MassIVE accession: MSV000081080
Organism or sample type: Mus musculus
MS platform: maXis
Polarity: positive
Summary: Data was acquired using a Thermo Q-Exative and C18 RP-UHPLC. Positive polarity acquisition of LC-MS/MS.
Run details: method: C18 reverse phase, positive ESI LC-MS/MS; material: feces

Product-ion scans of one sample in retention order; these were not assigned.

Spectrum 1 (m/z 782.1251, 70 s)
[112.0386, 0.035] [144.0811, 1.000] [145.0845, 0.176] [161.1064, 0.153] [453.4532, 0.033] [491.9868, 0.034] [496.9024, 0.035] [499.0895, 0.041] [523.1735, 0.037] [523.2827, 0.033] [526.0558, 0.033] [568.3567, 0.034] [622.0317, 0.150] [623.0280, 0.044]

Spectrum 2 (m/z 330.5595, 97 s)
[116.0489, 0.098] [148.0368, 0.089] [162.0549, 1.000] [163.0596, 0.260] [202.0199, 0.149] [210.0453, 0.102] [220.0278, 0.172] [236.0215, 0.137] [238.0404, 0.155] [246.0090, 0.259] [256.0518, 0.099] [264.0192, 0.375] [282.0272, 0.308] [283.0336, 0.138]

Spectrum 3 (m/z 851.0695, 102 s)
[162.0582, 0.108] [230.0410, 1.000] [231.0440, 0.158] [363.9913, 0.106] [398.4818, 0.111] [472.5302, 0.113] [521.5470, 0.123] [543.9746, 0.123] [607.4673, 0.125] [614.3857, 0.132] [643.9949, 0.209] [647.8995, 0.141] [687.4589, 0.117] [708.3764, 0.108]

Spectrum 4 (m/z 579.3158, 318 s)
[109.0997, 0.069] [133.9658, 0.068] [160.1145, 0.082] [170.1376, 0.090] [176.1075, 0.090] [204.0974, 0.082] [258.8770, 0.066] [263.1409, 0.077] [289.1920, 0.166] [317.1828, 0.086] [505.3344, 0.431] [506.3358, 0.134] [577.3525, 1.000] [577.4186, 0.090]

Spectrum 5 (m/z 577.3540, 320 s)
[87.0452, 0.055] [89.0580, 0.057] [176.1063, 0.063] [229.9424, 0.053] [289.1877, 0.063] [413.9591, 0.057] [426.8350, 0.079] [447.2969, 0.055] [451.1238, 0.059] [455.3064, 0.059] [505.3336, 0.562] [506.3379, 0.207] [507.3408, 0.059] [577.3547, 1.000]

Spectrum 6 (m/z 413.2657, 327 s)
[54.9132, 0.134] [93.0710, 0.150] [119.0861, 0.134] [121.1013, 0.177] [175.1528, 0.236] [176.1039, 0.152] [182.1675, 0.182] [208.9800, 0.134] [253.0758, 0.150] [270.1997, 0.152] [291.1856, 0.188] [315.2216, 0.140] [325.4041, 0.140] [413.2621, 1.000]

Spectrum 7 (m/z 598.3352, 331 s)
[80.9497, 0.048] [144.0403, 0.060] [146.0588, 0.131] [159.1216, 0.045] [162.0557, 1.000] [163.0591, 0.092] [180.0992, 0.046] [190.0496, 0.282] [191.0526, 0.088] [203.1414, 0.062] [208.0618, 0.538] [209.0626, 0.101] [341.1741, 0.050] [355.2599, 0.074]

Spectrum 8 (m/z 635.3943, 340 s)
[151.0084, 0.045] [154.9399, 0.046] [181.1198, 0.043] [186.0923, 0.042] [246.0443, 0.048] [325.1853, 0.043] [366.8608, 0.044] [371.2074, 0.042] [386.8536, 0.045] [458.1180, 0.042] [513.0247, 0.052] [545.4412, 0.042] [563.3765, 0.340] [635.3959, 1.000]

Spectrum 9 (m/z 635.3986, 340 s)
[95.0852, 0.059] [260.9089, 0.052] [325.1709, 0.045] [379.9870, 0.047] [385.0219, 0.047] [397.8316, 0.047] [411.2498, 0.048] [467.2818, 0.047] [511.5263, 0.054] [547.9558, 0.047] [556.4486, 0.047] [563.3739, 0.332] [564.3753, 0.119] [635.3980, 1.000]

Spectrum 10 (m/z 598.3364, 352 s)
[128.9876, 0.111] [146.0594, 0.494] [162.0558, 1.000] [163.0568, 0.136] [190.0510, 0.444] [191.0591, 0.198] [208.0605, 0.662] [209.0602, 0.306] [213.1631, 0.157] [227.1506, 0.111] [338.2372, 0.110] [345.9236, 0.113] [355.2614, 0.957] [356.2643, 0.313]

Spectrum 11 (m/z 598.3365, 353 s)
[146.0578, 0.080] [157.1027, 0.062] [162.0544, 1.000] [163.0590, 0.092] [181.1225, 0.059] [190.0490, 0.466] [208.0604, 0.595] [209.0601, 0.091] [213.1679, 0.069] [245.1573, 0.099] [247.1691, 0.074] [337.2576, 0.058] [355.2611, 0.454] [356.2632, 0.114]

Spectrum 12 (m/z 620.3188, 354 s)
[230.0418, 0.364] [331.9542, 0.118] [351.9597, 0.106] [393.9733, 0.153] [413.2639, 0.133] [413.9793, 0.132] [415.9706, 0.149] [455.9868, 0.175] [475.9937, 0.209] [477.9876, 0.484] [540.0054, 1.000] [541.0096, 0.105] [558.0159, 0.341] [620.3152, 0.177]

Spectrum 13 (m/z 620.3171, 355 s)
[230.0426, 0.117] [287.9475, 0.125] [331.9526, 0.153] [351.9588, 0.150] [393.9702, 0.232] [413.9755, 0.233] [415.9695, 0.281] [455.9861, 0.193] [457.9837, 0.125] [475.9924, 0.281] [477.9908, 0.383] [540.0046, 1.000] [541.0117, 0.102] [558.0187, 0.345]

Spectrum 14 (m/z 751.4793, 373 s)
[129.1006, 0.114] [137.0320, 0.112] [149.0603, 0.135] [169.0503, 0.124] [342.9369, 0.119] [411.3708, 0.132] [452.4002, 0.127] [573.1683, 0.127] [589.0639, 0.126] [628.5399, 0.126] [679.4670, 0.233] [680.4581, 0.169] [682.6101, 0.126] [751.4820, 1.000]

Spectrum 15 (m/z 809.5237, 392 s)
[190.1140, 0.086] [274.1122, 0.111] [337.2399, 0.084] [380.1460, 0.122] [450.4701, 0.090] [466.9812, 0.086] [470.9159, 0.097] [487.1841, 0.101] [537.7246, 0.094] [564.6195, 0.094] [571.0621, 0.107] [622.0975, 0.087] [639.1556, 0.084] [809.5222, 1.000]

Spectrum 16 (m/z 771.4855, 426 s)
[237.0233, 0.095] [301.1420, 0.242] [312.2042, 0.091] [368.2865, 0.097] [381.1390, 0.092] [429.1963, 0.094] [456.3839, 0.100] [457.1402, 0.097] [461.2510, 0.105] [579.8273, 0.100] [590.8074, 0.097] [597.7180, 0.095] [640.6846, 0.137] [771.4869, 1.000]

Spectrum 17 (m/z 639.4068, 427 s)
[89.0563, 0.082] [136.1028, 0.076] [164.9222, 0.072] [232.0729, 0.072] [238.0406, 0.073] [245.9229, 0.068] [246.1038, 0.065] [281.9450, 0.065] [282.8604, 0.067] [339.2190, 0.073] [355.1921, 0.067] [444.9348, 0.076] [527.2110, 0.067] [639.4088, 1.000]

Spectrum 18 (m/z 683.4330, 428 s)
[135.1143, 0.077] [182.9653, 0.084] [242.1992, 0.070] [257.1880, 0.065] [301.1396, 0.084] [320.1470, 0.064] [331.0009, 0.065] [384.1763, 0.068] [427.4314, 0.073] [525.3093, 0.071] [536.0712, 0.066] [541.1971, 0.072] [599.1334, 0.065] [683.4352, 1.000]

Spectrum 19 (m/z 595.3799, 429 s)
[89.0562, 0.069] [124.9356, 0.079] [127.0421, 0.076] [200.9318, 0.073] [223.0496, 0.064] [236.8641, 0.072] [279.0050, 0.069] [293.2083, 0.073] [317.2084, 0.068] [345.2426, 0.077] [369.2331, 0.067] [400.8589, 0.070] [501.1352, 0.074] [595.3810, 1.000]

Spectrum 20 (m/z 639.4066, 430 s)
[124.0772, 0.098] [279.9056, 0.111] [319.6739, 0.113] [339.2219, 0.139] [340.2284, 0.138] [351.2255, 0.096] [357.2257, 0.215] [358.2387, 0.215] [375.2451, 0.159] [404.4331, 0.098] [447.0337, 0.096] [553.3347, 0.098] [621.3242, 0.133] [639.4066, 1.000]

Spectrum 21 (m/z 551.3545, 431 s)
[142.0621, 0.063] [188.0773, 0.069] [195.1382, 0.074] [245.1160, 0.060] [253.1453, 0.068] [323.1666, 0.060] [323.2564, 0.093] [337.1924, 0.059] [339.2233, 0.058] [351.1025, 0.064] [375.1392, 0.059] [437.1857, 0.059] [443.4764, 0.061] [551.3544, 1.000]

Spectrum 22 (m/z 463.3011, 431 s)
[80.9480, 0.137] [105.0698, 0.127] [149.0974, 0.128] [164.9207, 0.152] [178.9991, 0.105] [201.9984, 0.123] [321.2229, 0.112] [323.2527, 0.123] [337.1592, 0.150] [340.2107, 0.107] [345.2084, 0.109] [345.2346, 0.163] [460.4186, 0.109] [463.3022, 1.000]

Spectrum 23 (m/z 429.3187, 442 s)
[151.0793, 0.065] [191.1149, 0.058] [206.1218, 0.052] [215.1870, 0.054] [263.0423, 0.053] [270.9158, 0.053] [311.2930, 0.278] [324.3242, 0.066] [325.3333, 0.069] [345.2381, 0.050] [353.1972, 0.080] [355.2173, 0.056] [371.1863, 0.067] [429.3175, 1.000]

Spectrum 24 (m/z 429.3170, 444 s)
[175.1501, 0.088] [228.1435, 0.095] [308.1427, 0.093] [311.1231, 0.124] [311.2998, 0.103] [324.3242, 0.127] [325.3257, 0.130] [343.2352, 0.089] [357.2231, 0.095] [358.0840, 0.100] [369.1745, 0.097] [372.1918, 0.100] [385.2171, 0.095] [429.3186, 1.000]

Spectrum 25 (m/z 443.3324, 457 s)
[100.9717, 0.098] [151.1574, 0.088] [173.1013, 0.086] [185.8943, 0.082] [215.1460, 0.108] [225.0461, 0.081] [227.0636, 0.078] [243.0133, 0.083] [245.0972, 0.080] [253.1547, 0.077] [282.1382, 0.082] [313.8358, 0.101] [338.8772, 0.116] [443.3331, 1.000]

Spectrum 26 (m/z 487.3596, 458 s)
[90.9800, 0.143] [115.0851, 0.109] [150.0644, 0.109] [164.9246, 0.090] [249.0061, 0.085] [292.9657, 0.099] [315.1297, 0.095] [317.2153, 0.104] [327.8398, 0.087] [336.2219, 0.088] [365.1302, 0.095] [422.7951, 0.105] [427.2665, 0.135] [487.3608, 1.000]

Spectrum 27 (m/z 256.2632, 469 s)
[57.9991, 0.120] [93.0703, 0.143] [95.0872, 0.162] [100.0769, 0.120] [102.0906, 0.116] [107.0846, 0.134] [111.0792, 0.112] [135.0473, 0.125] [153.0749, 0.110] [157.0680, 0.118] [172.1753, 0.118] [180.0780, 0.118] [206.9790, 0.116] [256.2653, 1.000]

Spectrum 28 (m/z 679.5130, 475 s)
[305.2445, 0.145] [306.2457, 0.064] [341.2549, 0.046] [349.2318, 0.109] [349.2715, 0.058] [350.2697, 0.075] [351.2493, 1.000] [351.7884, 0.033] [352.2530, 0.172] [353.2651, 0.133] [354.0775, 0.037] [677.4854, 0.034]

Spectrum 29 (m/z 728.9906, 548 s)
[89.0574, 0.175] [144.0798, 0.161] [245.0985, 0.203] [313.1965, 0.175] [331.6893, 0.177] [367.2126, 0.173] [403.2434, 0.170] [437.2281, 0.203] [494.2881, 0.170] [554.3222, 0.173] [561.0543, 0.175] [621.4086, 0.203] [727.4524, 0.210] [728.9907, 1.000]

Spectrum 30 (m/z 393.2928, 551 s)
[98.0594, 0.079] [107.0853, 0.095] [109.0652, 0.091] [120.0499, 0.085] [121.0313, 0.095] [149.0217, 1.000] [150.0246, 0.243] [181.1005, 0.099] [206.1149, 0.169] [273.0567, 0.078] [281.1675, 0.135] [303.2196, 0.084] [349.2283, 0.091] [393.2931, 0.410]

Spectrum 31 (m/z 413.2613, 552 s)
[97.0228, 0.108] [106.0634, 0.126] [175.1061, 0.113] [189.0138, 0.271] [247.1749, 0.108] [263.1264, 0.116] [273.1785, 0.110] [301.1360, 0.838] [302.1418, 0.236] [319.1481, 0.106] [327.2248, 0.108] [410.4595, 0.248] [411.3061, 0.145] [413.2619, 1.000]

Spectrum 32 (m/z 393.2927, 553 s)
[107.0854, 0.047] [122.1018, 0.039] [149.0220, 1.000] [150.0271, 0.170] [150.0538, 0.045] [151.0333, 0.103] [153.0559, 0.046] [164.0764, 0.042] [167.0348, 0.080] [175.1035, 0.039] [227.1482, 0.047] [281.1761, 0.056] [391.2791, 0.091] [393.2931, 0.146]

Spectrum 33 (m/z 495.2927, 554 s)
[47.9420, 0.062] [117.0930, 0.074] [137.0654, 0.074] [147.0005, 0.071] [171.0524, 0.068] [184.0273, 0.067] [212.2378, 0.066] [214.0750, 0.062] [229.9522, 0.062] [284.8164, 0.061] [429.2821, 0.066] [444.3806, 0.061] [470.7771, 0.061] [495.2963, 1.000]

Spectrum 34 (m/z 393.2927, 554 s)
[84.0437, 0.108] [97.0992, 0.117] [113.0943, 0.114] [121.0283, 0.313] [134.0335, 0.117] [138.0587, 0.112] [140.0349, 0.122] [149.0220, 1.000] [150.0262, 0.283] [167.0306, 0.212] [179.0309, 0.197] [345.2897, 0.107] [349.2307, 0.220] [351.1546, 0.107]

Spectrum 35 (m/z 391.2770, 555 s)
[79.0498, 0.121] [93.0692, 0.149] [95.0842, 0.102] [134.0633, 0.101] [136.0780, 0.105] [149.0214, 1.000] [150.0292, 0.144] [151.0424, 0.120] [196.0591, 0.156] [232.1459, 0.123] [389.1919, 0.104] [389.2374, 0.177] [389.2955, 0.104] [391.2750, 0.123]

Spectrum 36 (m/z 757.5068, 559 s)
[117.0891, 0.251] [118.9697, 0.083] [181.0936, 0.086] [221.1331, 0.090] [284.8194, 0.100] [389.2441, 0.124] [413.1622, 0.082] [447.2806, 0.161] [475.3208, 0.083] [621.4019, 0.090] [679.4491, 0.088] [698.4303, 0.099] [755.4446, 0.106] [757.5071, 1.000]

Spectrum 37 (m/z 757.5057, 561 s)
[113.1301, 0.129] [117.0872, 0.139] [175.1286, 0.124] [186.1172, 0.132] [211.0892, 0.122] [215.1464, 0.118] [233.1713, 0.186] [327.2531, 0.124] [447.2957, 0.157] [490.2896, 0.129] [570.3189, 0.132] [717.4662, 0.162] [755.4407, 0.173] [757.5058, 1.000]

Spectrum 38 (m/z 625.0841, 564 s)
[289.9411, 0.047] [331.9493, 0.054] [373.9581, 0.037] [393.9663, 0.076] [413.9711, 0.059] [415.9672, 0.050] [457.9797, 0.057] [477.9804, 0.079] [540.0012, 0.185] [540.9982, 0.045] [558.0110, 0.081] [622.0205, 1.000] [623.0245, 0.393] [623.3755, 0.057]

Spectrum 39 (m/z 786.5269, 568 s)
[87.0418, 0.047] [99.0775, 0.044] [117.0894, 0.130] [280.0011, 0.044] [313.1969, 0.042] [389.2421, 0.055] [505.3348, 0.123] [561.3386, 0.041] [664.3681, 0.042] [679.4394, 0.070] [737.4918, 0.060] [743.8364, 0.049] [763.9281, 0.053] [786.5270, 1.000]

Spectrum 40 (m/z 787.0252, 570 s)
[117.0868, 0.092] [211.0653, 0.071] [216.1498, 0.075] [429.2838, 0.071] [448.2900, 0.088] [505.3272, 0.106] [545.3506, 0.074] [552.6852, 0.073] [563.3704, 0.093] [621.4152, 0.072] [679.4417, 0.067] [737.4866, 0.070] [785.5200, 0.108] [787.0228, 1.000]

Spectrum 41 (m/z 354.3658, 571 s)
[88.0717, 0.044] [121.0971, 0.081] [123.1125, 0.046] [144.1335, 0.044] [158.1496, 0.063] [161.0214, 0.046] [172.1009, 0.048] [179.1239, 0.046] [182.0813, 0.050] [284.1937, 0.044] [284.2899, 0.405] [285.2979, 0.065] [314.3204, 0.045] [354.3665, 1.000]

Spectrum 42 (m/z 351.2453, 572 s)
[132.0767, 0.132] [148.9803, 0.113] [151.0440, 0.185] [158.1559, 0.117] [178.0479, 0.123] [194.1088, 0.128] [196.0579, 0.126] [197.0474, 0.123] [207.1353, 0.125] [230.1397, 0.128] [233.0694, 0.241] [233.2242, 0.136] [276.8694, 0.130] [284.2907, 1.000]

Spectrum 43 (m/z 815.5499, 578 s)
[117.0885, 0.066] [157.1175, 0.060] [186.1213, 0.074] [206.1306, 0.063] [313.1902, 0.090] [375.2517, 0.061] [389.2505, 0.150] [428.1413, 0.067] [506.3255, 0.064] [561.1553, 0.065] [563.3749, 0.074] [707.8077, 0.068] [762.8360, 0.062] [815.5455, 1.000]

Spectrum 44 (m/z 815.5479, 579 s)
[87.0425, 0.052] [117.0877, 0.041] [130.0973, 0.046] [157.1047, 0.041] [165.0200, 0.043] [175.1287, 0.044] [215.1643, 0.048] [233.1716, 0.046] [285.0212, 0.044] [563.3685, 0.063] [622.3998, 0.069] [679.4577, 0.058] [680.4415, 0.050] [815.5497, 1.000]

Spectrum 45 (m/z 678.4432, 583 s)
[108.0834, 0.209] [158.9703, 0.217] [283.1713, 0.195] [313.1967, 0.198] [336.2037, 0.201] [419.2622, 0.212] [447.2923, 0.398] [460.7591, 0.231] [462.2751, 0.201] [475.3037, 0.201] [505.3244, 0.244] [511.3094, 0.209] [676.4169, 0.247] [678.4460, 1.000]

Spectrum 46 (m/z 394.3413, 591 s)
[133.0858, 0.007] [134.0948, 0.213] [135.0979, 0.024] [147.0436, 0.008] [148.1086, 0.007] [251.1631, 0.007] [322.2484, 0.040] [323.2526, 0.046] [324.2614, 0.015] [325.2601, 0.007] [349.2277, 0.008] [355.2464, 0.008] [394.3422, 1.000]

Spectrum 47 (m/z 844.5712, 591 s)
[114.8918, 0.141] [157.1036, 0.143] [186.1207, 0.292] [243.1157, 0.139] [245.1633, 0.141] [313.1927, 0.131] [371.2328, 0.133] [415.3630, 0.159] [447.2885, 0.163] [540.8940, 0.133] [563.3671, 0.208] [678.4478, 0.147] [791.8068, 0.161] [844.5651, 1.000]

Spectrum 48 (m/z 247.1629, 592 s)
[83.0549, 0.093] [109.0401, 0.120] [121.0166, 0.145] [123.9715, 0.131] [124.0853, 1.000] [125.0870, 0.205] [134.0654, 0.115] [148.0858, 0.424] [149.0903, 0.316] [150.0625, 0.103] [162.0427, 0.096] [165.1105, 0.172] [187.0729, 0.106] [233.0945, 0.106]

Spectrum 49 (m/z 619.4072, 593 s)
[274.9326, 0.173] [289.9398, 0.171] [331.9471, 0.163] [393.9622, 0.384] [395.9644, 0.165] [413.9714, 0.298] [415.9671, 0.169] [455.9814, 0.417] [457.9792, 0.166] [475.9859, 0.173] [477.9829, 0.620] [539.9990, 1.000] [558.0112, 0.463] [619.4051, 0.254]

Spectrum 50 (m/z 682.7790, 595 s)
[117.0916, 0.278] [157.1127, 0.187] [345.2350, 0.173] [374.2208, 0.282] [380.7458, 0.165] [402.2359, 0.179] [409.2595, 0.213] [449.2699, 0.189] [482.2932, 0.231] [491.3046, 0.167] [497.3264, 0.167] [665.4307, 0.169] [667.4105, 0.175] [682.7755, 1.000]

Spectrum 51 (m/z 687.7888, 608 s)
[79.0636, 0.569] [190.9021, 0.606] [409.7633, 0.512] [416.2454, 0.487] [417.2578, 0.469] [431.2427, 0.550] [439.2610, 0.669] [453.7514, 0.456] [497.3180, 0.450] [554.3411, 1.000] [563.3638, 0.562] [583.3992, 0.537] [661.9310, 0.450] [681.4274, 0.475]

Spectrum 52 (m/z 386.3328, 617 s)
[80.9464, 0.114] [95.0814, 0.097] [100.0729, 0.080] [111.0749, 0.079] [117.9605, 0.087] [160.1190, 0.100] [175.0730, 0.087] [199.1453, 0.090] [220.9994, 0.089] [229.1219, 0.087] [277.1299, 0.086] [338.3403, 0.079] [370.3014, 0.087] [386.3318, 1.000]

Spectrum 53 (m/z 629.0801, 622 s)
[90.9765, 0.148] [108.0859, 0.148] [115.0715, 0.138] [233.1653, 0.175] [301.2147, 0.132] [337.0877, 0.123] [371.2345, 0.137] [447.2817, 0.118] [525.8828, 0.135] [554.3694, 0.135] [563.3642, 0.133] [593.3602, 0.126] [621.4079, 0.120] [629.0798, 1.000]

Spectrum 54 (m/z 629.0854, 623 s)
[95.0863, 0.179] [119.0806, 0.160] [157.1012, 0.174] [186.1340, 0.162] [303.1144, 0.199] [371.2300, 0.246] [409.7729, 0.170] [467.8061, 0.241] [505.3268, 0.219] [506.3282, 0.221] [563.3676, 0.170] [585.3972, 0.172] [625.3823, 0.184] [629.0882, 1.000]

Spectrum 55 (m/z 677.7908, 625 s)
[117.9629, 0.203] [143.0876, 0.153] [297.1695, 0.149] [339.2765, 0.151] [409.7598, 0.153] [411.2541, 0.144] [429.2951, 0.183] [430.2966, 0.157] [458.3054, 0.159] [479.1004, 0.151] [665.4396, 0.175] [675.4513, 0.177] [675.6941, 0.155] [677.7852, 1.000]

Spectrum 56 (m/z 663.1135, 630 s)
[158.9645, 0.298] [215.1460, 0.191] [380.2814, 0.186] [394.2156, 0.183] [402.7514, 0.342] [409.2631, 0.219] [410.2747, 0.186] [447.2898, 0.199] [448.3036, 0.210] [548.3606, 0.183] [660.4615, 0.260] [661.4448, 0.199] [661.4630, 0.268] [663.1152, 1.000]

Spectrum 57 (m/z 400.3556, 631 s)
[95.0891, 0.093] [100.0509, 0.077] [107.0474, 0.083] [115.0552, 0.073] [169.0890, 0.076] [193.1105, 0.086] [199.1434, 0.078] [209.1466, 0.086] [233.0739, 0.129] [311.1944, 0.074] [331.2177, 0.074] [356.1941, 0.086] [398.2201, 0.103] [400.3574, 1.000]

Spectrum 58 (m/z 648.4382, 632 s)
[117.0899, 0.203] [175.1328, 0.149] [179.0655, 0.147] [207.1246, 0.159] [351.2215, 0.145] [351.7209, 0.166] [371.7238, 0.186] [380.2391, 0.182] [380.7545, 0.153] [473.1529, 0.139] [505.3366, 0.151] [563.3778, 0.135] [621.4152, 0.168] [648.4384, 1.000]

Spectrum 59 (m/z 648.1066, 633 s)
[195.1464, 0.188] [351.2253, 0.196] [380.2441, 0.233] [409.2686, 0.298] [409.7715, 0.198] [438.2919, 0.335] [447.2894, 0.201] [459.2929, 0.204] [505.3377, 0.193] [525.3450, 0.260] [525.8442, 0.196] [553.8488, 0.188] [584.3880, 0.185] [648.1031, 1.000]

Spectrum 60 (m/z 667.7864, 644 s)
[158.9633, 0.193] [190.9042, 0.162] [219.0624, 0.188] [380.2429, 0.225] [409.2746, 0.174] [425.0916, 0.185] [429.7894, 0.167] [438.2921, 0.221] [438.7975, 0.148] [494.8578, 0.160] [497.2798, 0.162] [516.8593, 0.169] [525.3909, 0.150] [667.7875, 1.000]
